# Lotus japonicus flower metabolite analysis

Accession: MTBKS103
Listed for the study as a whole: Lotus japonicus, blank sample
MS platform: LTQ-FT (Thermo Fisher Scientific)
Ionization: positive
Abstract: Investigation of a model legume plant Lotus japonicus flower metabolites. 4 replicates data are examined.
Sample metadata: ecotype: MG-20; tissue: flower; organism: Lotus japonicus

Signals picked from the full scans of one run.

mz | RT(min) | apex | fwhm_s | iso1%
527.334 | 46.35 | 1.1e4 | 7 | -
507.318 | 46.36 | 2.0e4 | 10 | -
547.311 | 46.36 | 4.7e4 | 10 | -
224.186 | 46.36 | 3.3e4 | 22 | -
526.332 | 46.37 | 5.3e4 | 11 | -
294.259 | 46.37 | 2.3e4 | 3 | -
402.176 | 46.40 | 2.4e4 | 11 | -
407.132 | 46.40 | 1.5e4 | 8 | -
548.314 | 46.40 | 1.1e4 | 7 | -
300.201 | 46.43 | 5.9e4 | 3 | -
616.262 | 46.44 | 7.5e3 | 5 | -
296.271 | 46.44 | 4.8e3 | 3 | -
207.159 | 46.45 | 5.8e4 | 2 | -
1237.596 | 46.47 | 1.8e4 | 8 | 66
294.259 | 46.48 | 2.1e4 | 5 | -
1128.400 | 46.48 | 1.5e4 | 10 | -
224.186 | 46.50 | 2.8e4 | 28 | -
697.367 | 46.50 | 9.3e3 | 6 | -
249.206 | 46.51 | 6.7e4 | 25 | -
674.292 | 46.51 | 2.9e4 | 6 | -
685.269 | 46.51 | 1.1e4 | 7 | -
506.297 | 46.51 | 1.1e4 | 9 | -
651.283 | 46.52 | 5.1e4 | 10 | -
681.318 | 46.52 | 2.7e4 | 9 | -
689.252 | 46.52 | 1.5e4 | 7 | -
710.399 | 46.52 | 7.2e3 | 11 | -
696.363 | 46.53 | 2.5e4 | 9 | -
652.287 | 46.55 | 1.8e4 | 9 | -
431.229 | 46.55 | 5.8e3 | 5 | -
471.221 | 46.56 | 2.7e4 | 11 | -
467.269 | 46.57 | 1.6e4 | 7 | -
1245.600 | 46.59 | 4.9e4 | 8 | 69
449.239 | 46.59 | 6.6e3 | 5 | -
595.168 | 46.59 | 5.5e3 | 5 | -
1262.628 | 46.60 | 2.4e4 | 8 | 62
502.266 | 46.60 | 1.3e4 | 11 | -
252.214 | 46.63 | 4.4e3 | 3 | -
1231.583 | 46.64 | 8.5e3 | 5 | -
760.401 | 46.67 | 6.8e3 | 4 | -
522.293 | 46.68 | 2.2e4 | 9 | -
436.343 | 46.68 | 7.9e3 | 29 | -
329.237 | 46.70 | 7.7e3 | 10 | -
1237.594 | 46.71 | 1.9e4 | 10 | 69
641.377 | 46.71 | 1.3e4 | 8 | -
487.255 | 46.71 | 4.9e3 | 5 | -
256.177 | 46.72 | 6.0e4 | 2 | -
296.271 | 46.72 | 4.7e3 | 4 | -
628.356 | 46.74 | 2.3e4 | 9 | 34
776.337 | 46.76 | 1.0e4 | 7 | -
758.384 | 46.76 | 8.1e3 | 6 | -
1128.399 | 46.77 | 2.3e4 | 11 | 58
280.248 | 46.79 | 5.1e3 | 14 | -
595.167 | 46.81 | 5.7e3 | 9 | -
252.213 | 46.81 | 5.4e3 | 5 | -
322.296 | 46.82 | 8.6e3 | 40 | -
715.355 | 46.83 | 7.3e3 | 2 | -
577.157 | 46.84 | 5.5e3 | 8 | -
1106.550 | 46.85 | 9.4e3 | 7 | -
239.150 | 46.86 | 1.9e4 | 2 | -
844.363 | 46.86 | 5.3e3 | 6 | -
1018.396 | 46.86 | 5.1e3 | 4 | -
1105.546 | 46.88 | 1.3e4 | 13 | -
249.206 | 46.90 | 5.8e4 | 7 | -
579.173 | 46.92 | 4.8e3 | 4 | -
649.308 | 46.93 | 8.7e3 | 7 | -
666.336 | 46.94 | 4.9e4 | 10 | 27
250.209 | 46.95 | 2.0e4 | 5 | -
505.266 | 46.95 | 1.2e4 | 8 | -
1245.600 | 46.97 | 5.2e4 | 9 | 65
1262.630 | 46.97 | 1.0e4 | 5 | -
285.211 | 46.98 | 1.3e4 | 10 | -
1337.646 | 46.98 | 8.0e3 | 14 | -
715.353 | 46.98 | 5.5e3 | 5 | -
280.249 | 46.98 | 4.6e3 | 8 | -
826.375 | 46.99 | 2.5e4 | 9 | 40
1129.408 | 46.99 | 5.1e3 | 5 | -
256.175 | 47.01 | 5.3e4 | 3 | -
735.308 | 47.01 | 9.2e3 | 6 | -
502.266 | 47.02 | 7.2e3 | 18 | -
713.326 | 47.02 | 2.6e4 | 8 | 40
1133.545 | 47.02 | 1.3e4 | 9 | -
294.259 | 47.04 | 2.2e4 | 3 | 23
742.425 | 47.04 | 7.1e3 | 15 | -
239.149 | 47.04 | 4.8e3 | 4 | -
504.281 | 47.05 | 2.1e4 | 10 | -
710.399 | 47.05 | 1.1e4 | 28 | -
1134.550 | 47.05 | 6.4e3 | 3 | -
224.186 | 47.07 | 2.8e4 | 138 | -
520.276 | 47.09 | 8.1e3 | 6 | -
681.319 | 47.09 | 5.5e3 | 4 | -
594.314 | 47.09 | 4.5e3 | 3 | -
553.287 | 47.10 | 1.9e4 | 9 | -
1036.396 | 47.10 | 1.2e4 | 8 | -
570.313 | 47.12 | 1.1e4 | 8 | -
1261.595 | 47.13 | 2.4e4 | 10 | 67
526.324 | 47.13 | 8.4e3 | 6 | -
1111.373 | 47.16 | 9.7e3 | 9 | -
758.383 | 47.17 | 9.3e3 | 10 | -
207.160 | 47.18 | 6.1e4 | 2 | -
975.520 | 47.22 | 9.7e3 | 9 | -
